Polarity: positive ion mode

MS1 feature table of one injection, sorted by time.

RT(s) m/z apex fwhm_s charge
165 487.977 3.0e3 2 -
165 304.151 2.6e3 1 -
165 478.991 4.3e3 3 -
165 169.042 4.0e3 2 -
165 240.121 2.8e3 2 -
165 205.085 2.6e3 3 -
165 538.784 1.3e4 2 2
165 538.529 1.1e4 2 2
165 415.253 7.8e3 2 -
165 456.228 4.6e3 3 -
165 431.027 3.7e3 2 -
165 455.977 3.7e3 2 2
165 364.988 3.3e3 3 -
165 365.187 3.1e3 2 -
165 431.429 2.9e3 2 -
165 717.702 2.3e3 3 3
165 506.273 2.3e3 3 2
166 300.198 9.6e3 2 2
166 263.138 4.8e3 2 -
166 431.228 3.9e3 2 -
166 548.283 2.5e3 2 2
166 195.961 2.2e3 6 -
166 506.523 2.2e3 2 -
166 360.236 4.6e3 3 -
166 597.849 2.4e3 3 -
166 343.128 7.2e3 2 1
167 397.226 1.4e4 2 2
167 248.223 1.3e4 3 -
167 356.683 2.6e3 2 -
167 245.914 2.3e3 12 -
167 443.624 1.2e4 2 -
167 443.427 9.6e3 2 -
167 443.826 7.1e3 2 -
167 554.279 5.3e3 2 2
167 369.857 4.6e3 2 3
167 554.028 4.6e3 2 2
167 90.526 3.7e3 55 -
167 236.073 3.4e3 3 -
167 444.025 3.3e3 2 -
167 441.788 3.9e3 3 2
167 369.691 3.4e3 3 2
168 245.131 4.4e3 2 -
168 451.212 2.5e3 3 -
168 640.139 7.3e3 2 -
168 639.939 4.6e3 2 1
168 282.903 3.0e3 3 -
168 301.076 2.6e3 19 -
168 800.171 2.1e3 2 -
168 640.338 7.0e3 2 -
168 640.537 4.0e3 2 -
168 462.254 3.6e3 2 -
168 443.270 3.4e3 2 -
168 533.449 2.8e3 3 3
168 640.738 2.4e3 2 -
168 589.784 2.1e3 2 2
169 533.615 4.0e3 2 -
169 140.998 5.6e3 4 -
169 229.139 2.4e3 6 -
169 273.095 5.8e3 3 -
169 215.092 5.2e3 30 -
169 274.965 2.6e3 11 -
169 216.083 2.4e3 6 -
169 497.304 2.4e3 1 -
170 182.982 2.0e3 6 -
170 241.976 2.5e3 6 -
170 459.279 4.6e3 2 -
170 498.943 4.5e3 2 3
170 169.045 4.4e3 34 -
170 747.910 2.1e3 2 2
170 497.242 2.1e3 2 -
170 115.961 2.1e3 15 -
170 629.641 2.0e3 2 3
171 163.058 2.5e3 3 -
171 195.965 2.1e3 3 -
172 594.614 1.2e4 2 3
172 554.265 3.8e3 2 3
172 433.940 3.8e3 2 -
172 491.252 3.6e3 2 2
172 434.196 3.5e3 2 -
172 491.503 3.5e3 3 -
172 578.253 3.0e3 2 3
172 455.702 2.9e3 2 2
172 455.951 2.5e3 2 2
172 500.194 2.1e3 1 2
172 469.498 2.9e3 2 2
172 469.749 2.7e3 2 -
172 322.355 2.4e3 2 -
173 520.803 1.2e4 3 2
173 402.688 1.2e4 2 -
173 402.940 9.8e3 2 -
173 474.909 9.2e3 2 3
173 536.582 7.8e3 2 3
173 785.393 7.5e3 2 2
173 416.229 3.2e3 3 -
173 549.230 2.5e3 2 3
173 322.555 2.3e3 2 -
173 216.950 2.2e3 14 -
173 804.360 2.1e3 3 2
173 129.979 3.8e3 92 -
173 236.070 3.6e3 8 -
174 144.981 2.1e3 7 -
174 176.554 5.0e3 199 -
174 513.601 3.9e3 2 3
174 712.374 2.7e3 2 2
174 542.936 2.1e3 3 -
174 407.456 3.9e3 2 2
174 407.708 3.2e3 3 -
174 769.892 2.4e3 2 2
174 115.957 2.0e3 3 -
175 525.286 1.3e4 2 1
175 334.219 7.0e3 2 -
175 118.122 6.4e3 38 -
175 224.072 2.8e3 2 -
175 503.301 2.5e3 2 -
175 271.913 2.1e3 4 -
175 216.083 2.0e3 3 -
175 249.918 2.2e3 15 -
175 173.929 2.9e3 83 -
176 471.258 2.5e3 1 -
176 304.210 1.2e4 3 1
176 564.319 3.4e3 2 2
176 483.759 2.7e3 2 2
176 195.963 2.1e3 5 -
176 471.009 2.0e3 3 -
176 506.758 4.9e3 2 2
176 506.508 4.8e3 2 2
176 282.907 3.0e3 5 -
177 186.035 2.3e3 67 -
177 433.967 2.9e3 3 2
177 241.976 2.8e3 3 -
177 671.810 2.4e3 2 2
177 563.282 2.3e3 2 -
178 448.210 8.7e3 2 3
178 434.218 2.7e3 2 -
178 239.966 8.2e3 11 -
178 282.903 3.1e3 3 -
178 257.979 4.7e3 3 -
179 569.312 8.3e3 2 1
179 317.123 3.3e3 2 -
179 705.847 2.8e3 2 -
179 276.126 3.2e3 2 -
179 956.883 3.2e3 3 -
179 956.444 2.3e3 3 -
179 144.982 2.2e3 6 -
179 611.968 1.0e4 2 3
179 459.981 5.8e3 2 -
179 468.965 4.1e3 3 -
179 648.330 3.8e3 2 2
179 956.737 3.7e3 3 -
179 956.591 2.9e3 2 -
179 624.954 2.6e3 2 -
179 229.139 2.6e3 9 -
179 271.164 2.3e3 3 -
179 957.163 2.1e3 3 -
180 957.020 2.8e3 4 -
180 469.216 2.6e3 2 -
180 183.185 7.8e3 2 1
180 666.346 2.5e3 4 -
180 255.942 1.4e4 2 -
180 257.975 5.1e3 29 -
181 237.206 1.2e4 2 -
181 473.410 4.3e3 2 -
181 468.714 8.2e3 3 -
181 101.950 8.2e3 9 -
181 273.955 7.6e3 42 -
181 100.112 6.9e3 1 -
181 231.907 6.3e3 26 -
181 190.917 6.2e3 2 -
181 77.041 2.2e3 2 -
181 118.064 5.9e3 3 -
181 167.549 5.0e3 106 -
181 179.062 2.3e3 4 -
182 126.989 4.8e3 38 -
182 236.073 2.9e3 14 -
182 608.385 9.3e3 2 1
182 783.852 8.8e3 2 2
182 535.555 5.7e3 3 3
182 522.907 2.1e3 1 -
182 613.340 4.6e3 2 -
183 553.950 4.9e3 2 3
183 216.089 2.2e3 6 -
183 89.507 3.0e3 54 -
184 520.267 3.6e3 3 3
184 137.986 2.0e3 8 -
184 168.023 4.2e3 120 -
184 282.907 3.1e3 3 -
184 540.046 2.2e3 2 -
185 126.993 4.2e3 3 -
185 374.305 2.2e3 2 -
185 481.234 4.8e3 2 3
185 627.642 2.7e3 2 3
185 249.918 2.1e3 3 -
185 556.991 6.4e3 3 3
185 652.411 5.0e3 2 -
185 657.360 3.1e3 2 -
186 326.068 3.5e3 2 -
186 274.965 2.5e3 9 -
186 239.966 7.6e3 7 -
186 218.977 4.2e3 3 -
186 245.914 2.4e3 10 -
187 497.215 4.6e3 2 3
187 651.324 2.7e3 3 -
187 195.963 2.1e3 7 -
187 726.339 1.3e4 2 2
187 257.979 4.8e3 3 -
187 199.188 3.8e3 169 -
187 680.356 3.2e3 2 -
188 326.824 6.2e3 2 3
188 489.733 5.1e3 2 -
188 219.896 2.1e3 12 -
188 147.035 4.0e3 69 -
188 936.139 3.2e3 3 -
188 302.926 2.7e3 170 -
188 936.422 2.7e3 3 -
188 936.127 3.5e3 3 -
188 935.990 3.5e3 3 -
188 936.273 3.1e3 3 -
188 696.433 3.0e3 2 -
188 935.841 2.8e3 3 -
188 521.283 2.8e3 2 2
188 216.950 2.2e3 16 -
189 249.918 2.3e3 5 -
190 217.107 7.7e3 3 -
190 260.185 7.1e3 2 -
190 173.079 3.6e3 3 -
190 291.111 2.6e3 6 -
190 301.076 3.1e3 62 -
190 204.105 3.5e3 3 -
190 689.372 2.3e3 2 2
191 241.105 1.3e4 2 -
191 527.945 5.2e3 1 3
191 184.002 1.4e4 117 -
191 740.458 2.4e3 2 -
191 791.418 2.2e3 2 2
191 233.077 2.3e3 2 -
191 230.144 2.0e3 4 -
192 447.137 4.6e3 2 1
192 253.587 2.1e3 2 -
192 271.913 2.1e3 4 -
192 409.179 9.6e3 2 1
192 126.989 4.9e3 12 -
192 574.312 3.9e3 3 -
192 574.059 2.7e3 2 -
192 493.135 2.6e3 2 -
192 485.775 2.2e3 2 -
192 188.917 2.2e3 53 -
193 503.541 5.7e3 2 2
193 671.041 2.4e3 3 3
193 123.040 1.3e4 125 -
193 503.787 5.5e3 2 2
193 257.975 4.5e3 5 -
193 255.010 3.2e3 71 -
193 256.954 3.1e3 32 -
193 271.117 5.6e3 2 -
193 185.114 5.6e3 21 -
193 231.907 5.3e3 22 -
193 90.526 4.6e3 59 -
193 188.069 4.1e3 4 -
194 560.973 4.1e3 2 3
194 431.710 2.9e3 2 -
195 169.044 4.4e3 27 -
195 626.839 2.5e3 3 -
195 645.594 6.8e3 3 -
195 645.344 4.9e3 2 2
195 171.057 4.4e3 1 -
195 487.997 3.5e3 2 -
195 423.002 2.7e3 3 -
195 464.026 2.7e3 2 -
195 860.120 2.7e3 3 3
195 655.087 2.3e3 3 2
196 472.023 1.4e4 3 1
196 367.041 1.0e4 2 1
196 411.004 8.7e3 3 1
196 279.092 7.1e3 133 -
196 200.036 6.6e3 2 -
196 389.024 5.6e3 2 1
196 957.285 5.6e3 3 -
196 446.013 5.3e3 2 1
196 445.080 5.1e3 3 -
196 957.426 4.8e3 3 -
196 198.006 4.5e3 3 2
196 595.961 4.1e3 2 -
196 466.009 3.6e3 2 -
196 295.056 3.5e3 3 -
196 209.514 3.5e3 3 -
196 189.000 3.3e3 2 -
196 321.034 3.2e3 3 -
196 277.045 2.8e3 2 -
196 219.507 2.7e3 3 -
196 190.008 2.5e3 3 -
196 956.705 2.1e3 3 -
196 633.333 2.1e3 4 -
196 472.019 1.4e4 2 1
196 957.138 6.5e3 2 -
196 957.000 6.5e3 3 -
196 622.345 4.5e3 2 2
196 197.039 4.2e3 3 -
196 529.000 4.2e3 3 -
196 487.987 3.7e3 3 -
196 957.569 3.4e3 3 -
196 236.073 2.6e3 8 -
196 956.719 2.4e3 2 -
196 957.716 2.3e3 3 -
196 427.885 2.3e3 2 -
196 641.323 2.1e3 1 2
196 758.563 2.0e3 18 -
196 567.300 4.4e3 3 2
196 718.025 3.4e3 2 3
197 666.346 7.6e3 2 2
197 406.048 3.2e3 2 -
197 149.045 3.3e3 2 -
197 125.037 2.3e3 114 -
198 203.063 1.0e4 4 1
198 315.078 2.2e3 2 -
198 245.917 2.1e3 2 -
198 299.110 1.1e4 3 -
198 298.039 3.6e3 9 -
198 406.652 2.8e3 2 2
198 741.709 2.2e3 2 3
199 461.175 6.1e3 2 1
199 445.287 2.1e3 2 -
199 249.918 2.0e3 6 -
199 285.131 9.5e3 2 -
199 906.192 3.2e3 5 -
199 859.766 2.3e3 3 -
199 664.881 2.0e3 6 -
199 341.130 2.0e3 2 -
200 705.145 1.2e4 5 -
200 705.310 1.1e4 5 -
200 952.521 1.0e4 4 -
200 952.411 8.9e3 4 -
200 659.753 8.0e3 3 -
200 766.857 6.8e3 4 -
200 830.509 6.6e3 4 -
200 712.080 6.0e3 3 -
200 830.759 4.6e3 2 -
200 660.057 3.3e3 3 -
200 783.064 2.5e3 5 -
200 863.468 2.1e3 3 -
200 705.395 8.2e3 4 -
200 650.979 6.2e3 5 -
200 247.086 4.1e3 2 -
200 769.702 3.4e3 2 -
200 591.641 2.5e3 2 3
200 651.286 2.2e3 3 -
200 712.011 6.2e3 4 -
200 766.936 5.7e3 4 -
200 651.209 3.6e3 4 -
201 857.572 1.4e4 4 -
201 952.852 7.4e3 5 -
201 861.364 2.9e3 3 -
201 859.665 2.3e3 4 -
201 956.627 2.1e3 5 3
201 188.917 2.1e3 14 -
201 779.885 8.7e3 5 -
201 705.479 5.5e3 4 -
201 603.282 2.0e3 2 3
201 779.794 1.3e4 3 -
201 952.633 1.2e4 4 -
201 952.740 9.5e3 5 -
201 857.774 7.6e3 5 -
201 846.268 6.6e3 5 -
201 779.979 5.9e3 5 -
201 952.968 5.7e3 5 -
201 939.743 4.6e3 4 -
201 953.075 3.6e3 4 -
201 282.907 2.8e3 7 -
201 956.737 2.5e3 4 -
201 956.851 2.4e3 5 -
201 846.069 1.0e4 4 -
201 536.282 7.3e3 3 2
201 939.849 6.0e3 3 -
201 715.148 3.7e3 3 -
201 906.008 3.2e3 3 -
201 939.626 2.9e3 4 3
201 241.149 2.4e3 3 -
202 846.167 7.5e3 3 -
202 278.034 4.6e3 1 -
202 780.068 3.8e3 4 -
202 857.972 3.2e3 4 -
202 292.013 2.3e3 3 -
202 245.914 2.3e3 3 -
202 650.575 2.3e3 2 -
202 940.063 8.0e3 5 -
202 942.399 2.7e3 3 -
202 594.548 2.0e3 3 -
203 940.298 4.4e3 6 -
203 324.178 3.8e3 2 -
203 887.942 3.0e3 2 -
203 940.179 6.5e3 5 -
203 218.977 3.4e3 3 -
203 697.668 3.3e3 2 -
203 257.138 3.2e3 3 -
203 341.129 3.2e3 3 -
203 887.781 3.1e3 3 -
203 489.316 2.0e3 2 2
203 998.689 7.2e3 7 -
203 274.198 3.0e3 2 -
204 177.949 3.6e3 2 -
204 755.058 2.2e3 3 -
